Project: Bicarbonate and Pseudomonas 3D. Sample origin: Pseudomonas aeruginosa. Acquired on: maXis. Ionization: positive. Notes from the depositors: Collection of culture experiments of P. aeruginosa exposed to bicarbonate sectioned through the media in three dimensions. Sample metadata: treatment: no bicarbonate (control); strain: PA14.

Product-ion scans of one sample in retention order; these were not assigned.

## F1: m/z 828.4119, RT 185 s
mz:171.0816 ab:0.07
mz:174.0375 ab:0.07
mz:213.0904 ab:0.07
mz:242.1508 ab:0.16
mz:260.0844 ab:0.07
mz:276.1262 ab:0.12
mz:276.1586 ab:0.06
mz:296.1986 ab:0.07
mz:321.3517 ab:0.06
mz:325.1257 ab:0.07
mz:341.1490 ab:0.11
mz:341.2195 ab:0.09
mz:391.1488 ab:0.11
mz:438.0704 ab:0.09
mz:454.1862 ab:0.06
mz:488.1307 ab:0.07
mz:488.1945 ab:1.00
mz:489.2034 ab:0.22
mz:490.2003 ab:0.07
mz:491.1833 ab:0.07
mz:587.2633 ab:0.09
mz:588.2664 ab:0.07
mz:594.5164 ab:0.07
mz:668.3554 ab:0.07
mz:704.7644 ab:0.08
mz:715.3260 ab:0.07
mz:790.2219 ab:0.06
mz:828.4082 ab:0.18

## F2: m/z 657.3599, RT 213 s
mz:155.0858 ab:0.16
mz:188.0744 ab:0.18
mz:203.1042 ab:0.32
mz:215.1407 ab:0.16
mz:217.1279 ab:0.24
mz:245.1316 ab:0.17
mz:265.1511 ab:0.15
mz:273.0749 ab:0.15
mz:282.9380 ab:0.14
mz:295.0962 ab:0.17
mz:300.1502 ab:1.00
mz:301.1559 ab:0.24
mz:309.1891 ab:0.14
mz:326.1678 ab:0.15
mz:340.1995 ab:0.28
mz:342.1797 ab:0.17
mz:389.2921 ab:0.20
mz:402.8887 ab:0.15
mz:407.1371 ab:0.15
mz:412.9413 ab:0.16
mz:424.1488 ab:0.14
mz:455.2573 ab:0.15
mz:480.9409 ab:0.15
mz:481.1763 ab:0.14
mz:491.3190 ab:0.16
mz:610.7106 ab:0.14
mz:654.3209 ab:0.19
mz:657.3683 ab:0.25

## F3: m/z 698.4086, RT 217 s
mz:86.0948 ab:0.14
mz:109.0943 ab:0.14
mz:136.9261 ab:0.14
mz:162.0896 ab:0.13
mz:175.0641 ab:0.14
mz:197.0944 ab:0.14
mz:213.0854 ab:0.47
mz:213.1578 ab:0.19
mz:256.1368 ab:0.15
mz:263.0707 ab:0.14
mz:276.1200 ab:0.29
mz:284.1259 ab:0.27
mz:285.1324 ab:0.17
mz:302.1379 ab:0.14
mz:324.2119 ab:0.13
mz:327.2433 ab:0.14
mz:355.1669 ab:0.19
mz:373.1694 ab:1.00
mz:373.2329 ab:0.20
mz:374.1745 ab:0.42
mz:397.2034 ab:0.14
mz:486.2383 ab:0.13
mz:486.2699 ab:0.27
mz:487.2783 ab:0.14
mz:525.1434 ab:0.14
mz:577.3243 ab:0.13
mz:587.6339 ab:0.14
mz:698.4174 ab:0.20

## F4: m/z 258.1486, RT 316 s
mz:96.9393 ab:0.15
mz:99.0251 ab:0.15
mz:117.0581 ab:0.23
mz:141.0318 ab:0.15
mz:144.0792 ab:0.15
mz:146.0630 ab:0.16
mz:157.1025 ab:0.14
mz:158.0617 ab:0.52
mz:159.0632 ab:0.17
mz:160.0678 ab:0.17
mz:166.0658 ab:0.18
mz:167.0664 ab:0.39
mz:172.0109 ab:0.14
mz:172.0731 ab:0.21
mz:173.0737 ab:0.14
mz:175.0642 ab:0.16
mz:180.0866 ab:0.20
mz:183.0663 ab:1.00
mz:184.0757 ab:0.98
mz:185.0791 ab:0.40
mz:186.0522 ab:0.27
mz:194.0976 ab:0.14
mz:197.0079 ab:0.15
mz:198.0868 ab:0.72
mz:198.1452 ab:0.14
mz:236.0222 ab:0.16
mz:242.1230 ab:0.15
mz:258.1508 ab:0.35

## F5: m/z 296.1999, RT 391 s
mz:72.0180 ab:0.03
mz:80.9557 ab:0.05
mz:95.0791 ab:0.05
mz:96.9686 ab:0.04
mz:110.0536 ab:0.03
mz:110.1036 ab:0.06
mz:130.0626 ab:0.04
mz:141.0530 ab:0.03
mz:145.0511 ab:0.07
mz:159.0659 ab:0.52
mz:160.0733 ab:0.07
mz:163.0756 ab:0.03
mz:167.0686 ab:0.06
mz:168.0800 ab:0.18
mz:170.0721 ab:0.04
mz:172.0743 ab:0.16
mz:173.0788 ab:0.05
mz:184.0746 ab:1.00
mz:185.0822 ab:0.35
mz:186.0892 ab:0.15
mz:199.0931 ab:0.03
mz:207.1258 ab:0.03
mz:212.1137 ab:0.03
mz:213.1230 ab:0.05
mz:255.0055 ab:0.03
mz:266.2592 ab:0.04
mz:270.2115 ab:0.03
mz:296.1979 ab:0.13

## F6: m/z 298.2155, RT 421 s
mz:97.0588 ab:0.12
mz:109.9807 ab:0.16
mz:121.0990 ab:0.19
mz:125.1289 ab:0.11
mz:137.9960 ab:0.14
mz:139.0653 ab:0.17
mz:145.0401 ab:0.11
mz:147.1159 ab:0.11
mz:155.8320 ab:0.17
mz:157.0852 ab:0.11
mz:159.0652 ab:0.80
mz:160.0723 ab:0.34
mz:163.0732 ab:0.13
mz:167.0727 ab:0.14
mz:167.1061 ab:0.13
mz:168.0784 ab:0.43
mz:171.0946 ab:0.12
mz:172.0737 ab:0.70
mz:173.0809 ab:0.28
mz:176.1497 ab:0.14
mz:184.0755 ab:1.00
mz:185.0812 ab:0.45
mz:198.0884 ab:0.15
mz:199.0921 ab:0.12
mz:211.0842 ab:0.16
mz:225.1207 ab:0.11
mz:242.1480 ab:0.11
mz:298.2167 ab:0.90

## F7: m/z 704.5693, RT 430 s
mz:86.0911 ab:0.13
mz:142.0038 ab:0.13
mz:162.9488 ab:0.13
mz:184.0718 ab:1.00
mz:185.0728 ab:0.26
mz:186.0797 ab:0.11
mz:209.1238 ab:0.12
mz:243.0612 ab:0.11
mz:252.0085 ab:0.12
mz:262.9000 ab:0.11
mz:263.1321 ab:0.13
mz:279.2224 ab:0.12
mz:312.1781 ab:0.11
mz:352.1299 ab:0.13
mz:357.2115 ab:0.11
mz:365.2000 ab:0.11
mz:365.2645 ab:0.11
mz:417.2994 ab:0.11
mz:432.2317 ab:0.13
mz:446.8085 ab:0.11
mz:461.3751 ab:0.12
mz:502.5523 ab:0.14
mz:515.1520 ab:0.15
mz:555.9007 ab:0.13
mz:592.1675 ab:0.12
mz:605.5444 ab:0.17
mz:657.3060 ab:0.12
mz:684.4064 ab:0.13

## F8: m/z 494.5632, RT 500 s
mz:78.0681 ab:0.11
mz:107.0833 ab:0.12
mz:133.1010 ab:0.17
mz:135.1153 ab:0.11
mz:143.0786 ab:0.13
mz:173.0812 ab:0.14
mz:178.0565 ab:0.13
mz:182.0897 ab:0.13
mz:185.0550 ab:0.14
mz:205.0908 ab:0.11
mz:211.0857 ab:0.11
mz:232.0624 ab:0.12
mz:237.0979 ab:0.11
mz:238.9779 ab:0.13
mz:244.2553 ab:0.14
mz:259.0844 ab:0.12
mz:276.1314 ab:0.12
mz:293.2072 ab:0.15
mz:300.9915 ab:0.14
mz:305.1996 ab:0.15
mz:326.0035 ab:0.13
mz:345.2882 ab:0.12
mz:399.2497 ab:0.11
mz:406.0704 ab:0.12
mz:413.3192 ab:0.19
mz:465.2421 ab:0.13
mz:466.8255 ab:0.15
mz:494.5643 ab:1.00

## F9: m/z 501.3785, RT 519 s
mz:101.0704 ab:0.09
mz:121.9079 ab:0.09
mz:142.9365 ab:0.13
mz:148.0821 ab:0.09
mz:166.0595 ab:0.14
mz:171.1182 ab:0.13
mz:173.1263 ab:0.09
mz:177.0586 ab:0.10
mz:177.1135 ab:0.12
mz:197.0725 ab:0.10
mz:207.2064 ab:0.12
mz:218.9894 ab:0.14
mz:235.0952 ab:0.13
mz:251.2238 ab:0.13
mz:257.1405 ab:0.09
mz:280.1503 ab:0.12
mz:291.2232 ab:0.12
mz:301.1788 ab:0.11
mz:311.1784 ab:0.10
mz:315.1958 ab:0.10
mz:335.2502 ab:0.11
mz:347.3796 ab:0.16
mz:365.2804 ab:0.10
mz:399.3346 ab:0.09
mz:400.2607 ab:0.13
mz:457.3243 ab:0.09
mz:499.3054 ab:0.09
mz:501.3745 ab:1.00

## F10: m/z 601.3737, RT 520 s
mz:70.0911 ab:0.17
mz:86.0930 ab:0.17
mz:107.0506 ab:0.15
mz:108.0484 ab:0.14
mz:149.0570 ab:0.27
mz:205.0828 ab:0.16
mz:207.1461 ab:0.15
mz:208.0426 ab:0.14
mz:219.1304 ab:0.14
mz:219.1736 ab:0.21
mz:233.1787 ab:0.14
mz:267.1219 ab:0.50
mz:268.1212 ab:0.27
mz:279.1894 ab:0.18
mz:285.1361 ab:0.23
mz:302.1522 ab:0.17
mz:305.2491 ab:0.14
mz:319.2578 ab:0.20
mz:321.2418 ab:0.27
mz:323.1867 ab:1.00
mz:324.1884 ab:0.18
mz:338.0436 ab:0.14
mz:345.1525 ab:0.15
mz:387.2911 ab:0.17
mz:415.1777 ab:0.23
mz:416.1784 ab:0.23
mz:434.1889 ab:0.18
mz:553.4246 ab:0.14

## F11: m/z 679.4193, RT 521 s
mz:124.0859 ab:0.02
mz:148.0843 ab:0.03
mz:184.0710 ab:0.03
mz:242.2407 ab:0.02
mz:267.1221 ab:0.03
mz:268.1292 ab:0.03
mz:274.2458 ab:0.02
mz:321.2090 ab:0.03
mz:323.1790 ab:0.04
mz:324.2086 ab:0.02
mz:326.1961 ab:0.03
mz:349.1968 ab:0.03
mz:349.2748 ab:0.02
mz:371.2408 ab:0.03
mz:379.2780 ab:0.03
mz:385.2711 ab:0.03
mz:403.2762 ab:0.03
mz:417.1940 ab:0.02
mz:421.2477 ab:0.02
mz:434.1847 ab:0.03
mz:472.2667 ab:0.02
mz:528.2990 ab:0.05
mz:529.2996 ab:0.03
mz:585.3766 ab:0.04
mz:629.6753 ab:0.02
mz:677.3934 ab:0.02
mz:677.8182 ab:0.03
mz:679.4183 ab:1.00

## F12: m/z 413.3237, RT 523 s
mz:79.0497 ab:0.10
mz:95.0805 ab:0.07
mz:103.0351 ab:0.07
mz:113.0348 ab:0.09
mz:123.0760 ab:0.07
mz:123.1157 ab:0.08
mz:125.0932 ab:0.08
mz:130.1616 ab:0.08
mz:135.1179 ab:0.06
mz:153.0509 ab:0.28
mz:153.0700 ab:0.11
mz:180.1372 ab:0.09
mz:184.0670 ab:0.13
mz:189.0900 ab:0.09
mz:220.2145 ab:0.07
mz:225.0281 ab:0.07
mz:253.2312 ab:0.08
mz:257.1911 ab:0.07
mz:258.2314 ab:0.07
mz:264.2684 ab:0.09
mz:279.2523 ab:0.09
mz:280.2364 ab:0.08
mz:299.8242 ab:0.12
mz:341.2599 ab:0.07
mz:387.6666 ab:0.07
mz:410.4513 ab:0.07
mz:411.4731 ab:0.10
mz:413.3229 ab:1.00
